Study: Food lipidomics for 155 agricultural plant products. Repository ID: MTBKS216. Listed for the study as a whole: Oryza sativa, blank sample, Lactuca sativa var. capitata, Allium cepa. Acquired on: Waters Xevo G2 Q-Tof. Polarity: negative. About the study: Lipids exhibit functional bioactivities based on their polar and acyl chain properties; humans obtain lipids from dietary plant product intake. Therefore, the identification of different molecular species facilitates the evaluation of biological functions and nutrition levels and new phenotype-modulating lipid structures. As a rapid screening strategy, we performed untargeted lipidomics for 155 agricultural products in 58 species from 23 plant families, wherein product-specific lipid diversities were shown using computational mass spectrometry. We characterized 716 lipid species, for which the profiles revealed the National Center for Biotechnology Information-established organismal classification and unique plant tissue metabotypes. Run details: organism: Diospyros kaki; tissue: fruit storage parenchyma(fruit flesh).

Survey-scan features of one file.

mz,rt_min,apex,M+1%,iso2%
671.460,7.55,1.9e2,-,-
156.983,7.55,9.7e1,-,-
148.055,7.55,3.5e2,-,-
144.883,7.55,2.8e2,-,-
243.901,7.55,2.7e2,-,-
137.012,7.56,2.3e2,-,-
136.051,7.56,3.9e2,-,-
257.821,7.56,3.8e2,-,-
322.714,7.56,2.9e2,-,-
159.977,7.56,2.2e2,-,-
200.860,7.56,2.0e2,-,-
669.442,7.57,2.5e2,-,-
112.998,7.57,1.4e2,-,-
318.709,7.57,1.1e2,-,-
182.836,7.57,1.2e2,-,-
123.055,7.58,3.5e2,-,-
299.202,7.58,2.6e2,-,-
197.808,7.58,4.1e2,-,-
221.844,7.59,4.5e2,-,-
320.718,7.59,4.5e2,-,-
221.839,7.59,2.8e2,-,-
142.881,7.60,3.8e2,-,-
159.973,7.61,2.4e2,-,-
122.035,7.61,9.9e1,-,-
144.880,7.62,3.6e2,-,-
134.893,7.62,2.0e2,-,-
197.806,7.62,4.5e2,-,-
320.709,7.62,4.1e2,-,-
119.947,7.62,1.2e2,-,-
101.935,7.63,4.0e2,-,-
164.893,7.63,2.0e2,-,-
107.021,7.64,2.7e2,-,-
199.806,7.64,2.5e2,-,-
134.032,7.64,1.1e2,-,-
148.050,7.64,2.3e2,-,-
322.715,7.65,3.8e2,-,-
243.900,7.65,2.4e2,-,-
255.825,7.66,3.2e2,-,-
195.814,7.66,4.1e2,-,-
133.015,7.66,3.1e2,-,-
221.843,7.66,1.8e2,-,-
121.046,7.67,9.6e1,-,-
124.048,7.67,9.9e1,-,-
142.881,7.68,2.9e2,-,-
691.429,7.68,1.5e2,-,-
221.836,7.69,2.2e2,-,-
123.055,7.69,1.8e2,-,-
136.051,7.69,1.2e2,-,-
182.835,7.69,1.2e2,-,-
110.042,7.70,1.1e2,-,-
197.806,7.71,4.5e2,-,-
150.070,7.71,2.5e2,-,-
671.468,7.71,2.0e2,-,-
166.061,7.71,1.0e2,-,-
159.888,7.71,3.7e2,-,-
199.803,7.72,2.6e2,-,-
485.283,7.72,1.6e2,-,-
122.037,7.72,1.3e2,-,-
231.928,7.72,3.4e2,-,-
324.709,7.73,1.8e2,-,-
148.054,7.73,1.7e2,-,-
121.039,7.73,1.3e2,-,-
161.911,7.73,1.0e2,-,-
320.713,7.73,4.5e2,-,-
144.881,7.73,3.7e2,-,-
146.966,7.73,3.4e2,-,-
162.840,7.73,1.1e2,-,-
293.177,7.73,1.0e2,-,-
197.810,7.74,4.4e2,-,-
133.018,7.74,3.1e2,-,-
119.950,7.74,2.2e2,-,-
123.059,7.74,1.6e2,-,-
288.753,7.74,1.4e2,-,-
146.878,7.75,1.7e2,-,-
320.715,7.75,2.6e2,-,-
115.920,7.76,1.1e2,-,-
219.847,7.76,4.5e2,-,-
142.884,7.76,3.7e2,-,-
698.473,7.76,1.3e2,-,-
124.049,7.77,2.5e2,-,-
671.465,7.77,1.9e2,-,-
106.039,7.77,1.1e2,-,-
144.925,7.77,1.0e2,-,-
919.764,7.77,1.4e2,-,-
115.007,7.77,1.2e2,-,-
221.838,7.78,3.2e2,-,-
199.807,7.78,3.0e2,-,-
134.036,7.78,2.1e2,-,-
133.012,7.78,2.0e2,-,-
142.879,7.78,2.8e2,-,-
245.949,7.78,1.0e2,-,-
181.935,7.79,1.4e2,-,-
261.893,7.80,1.9e2,-,-
191.861,7.80,1.2e2,-,-
494.111,7.81,2.4e2,-,-
691.447,7.81,1.6e2,-,-
862.699,7.81,2.8e2,-,-
221.845,7.81,2.8e2,-,-
257.822,7.81,1.8e2,-,-
863.682,7.82,3.6e2,-,-
134.035,7.82,1.6e2,-,-
320.723,7.82,3.5e2,-,-
130.041,7.83,1.9e2,-,-
101.937,7.83,1.5e2,-,-
139.005,7.83,1.2e2,-,-
322.717,7.84,3.5e2,-,-
695.462,7.84,3.1e2,-,-
146.964,7.84,2.2e2,-,-
144.889,7.85,3.0e2,-,-
101.931,7.85,2.5e2,-,-
123.055,7.86,2.5e2,-,-
243.904,7.86,2.9e2,-,-
107.025,7.86,1.3e2,-,-
123.058,7.86,1.3e2,-,-
863.702,7.87,1.9e2,-,-
106.040,7.87,2.7e2,-,-
139.008,7.87,1.4e2,-,-
195.811,7.88,4.8e2,-,-
134.037,7.88,1.5e2,-,-
142.882,7.88,3.1e2,-,-
324.713,7.88,1.5e2,-,-
159.979,7.89,4.0e2,-,-
127.049,7.89,1.4e2,-,-
322.714,7.90,4.0e2,-,-
243.957,7.90,3.7e2,-,-
430.626,7.91,1.8e2,-,-
133.014,7.91,3.4e2,-,-
257.818,7.91,2.9e2,-,-
695.466,7.91,2.2e2,-,-
121.031,7.91,1.7e2,-,-
106.034,7.91,1.3e2,-,-
122.039,7.91,1.1e2,-,-
182.863,7.91,1.0e2,-,-
221.841,7.92,4.6e2,-,-
102.935,7.92,4.1e2,-,-
669.446,7.92,3.0e2,-,-
673.480,7.92,1.0e2,-,-
146.876,7.92,1.6e2,-,-
124.051,7.93,1.7e2,-,-
137.009,7.93,1.6e2,-,-
261.892,7.94,2.8e2,-,-
199.808,7.94,2.5e2,-,-
696.480,7.94,1.6e2,-,-
691.437,7.94,1.5e2,-,-
157.931,7.94,1.2e2,-,-
221.845,7.95,2.8e2,-,-
182.835,7.95,1.9e2,-,-
216.881,7.95,2.3e2,-,-
115.921,7.95,1.0e2,-,-
159.976,7.96,2.2e2,-,-
669.455,7.96,1.5e2,-,-
199.801,7.97,3.0e2,-,-
136.894,7.97,1.4e2,-,-
142.880,7.97,4.6e2,-,-
116.925,7.97,3.1e2,-,-
697.481,7.97,1.3e2,-,-
197.809,7.98,4.0e2,-,-
146.965,7.98,2.8e2,-,-
695.457,7.98,1.8e2,49,-
160.971,7.98,1.2e2,-,-
142.885,7.99,2.8e2,-,-
300.207,7.99,3.3e2,-,-
146.962,7.99,2.4e2,-,-
144.879,8.00,4.3e2,-,-
219.845,8.00,3.6e2,-,-
106.043,8.00,2.3e2,-,-
101.934,8.00,1.9e2,-,-
691.462,8.00,1.6e2,-,-
324.711,8.01,2.5e2,-,-
197.810,8.01,3.8e2,-,-
124.051,8.01,9.6e1,-,-
221.843,8.02,3.4e2,-,-
159.976,8.02,2.9e2,-,-
106.039,8.03,1.9e2,-,-
485.284,8.03,1.7e2,-,-
169.875,8.03,1.7e2,-,-
123.054,8.03,1.8e2,-,-
121.036,8.03,1.6e2,-,-
130.990,8.03,3.2e2,-,-
137.011,8.03,1.1e2,-,-
109.036,8.04,3.3e2,-,-
255.824,8.05,3.3e2,-,-
197.805,8.05,2.9e2,-,-
162.842,8.05,2.6e2,-,-
671.470,8.05,1.7e2,-,-
142.880,8.05,3.8e2,-,-
159.977,8.05,2.4e2,-,-
122.035,8.05,1.4e2,-,-
134.036,8.06,4.2e2,-,-
157.929,8.06,4.6e2,-,-
322.712,8.07,3.2e2,-,-
200.858,8.07,1.4e2,-,-
695.462,8.08,1.6e2,-,-
261.891,8.08,1.5e2,-,-
137.009,8.08,1.3e2,-,-
124.048,8.08,1.3e2,-,-
160.893,8.08,1.3e2,-,-
139.007,8.08,1.8e2,-,-
146.880,8.09,1.1e2,-,-
123.058,8.09,9.9e1,-,-
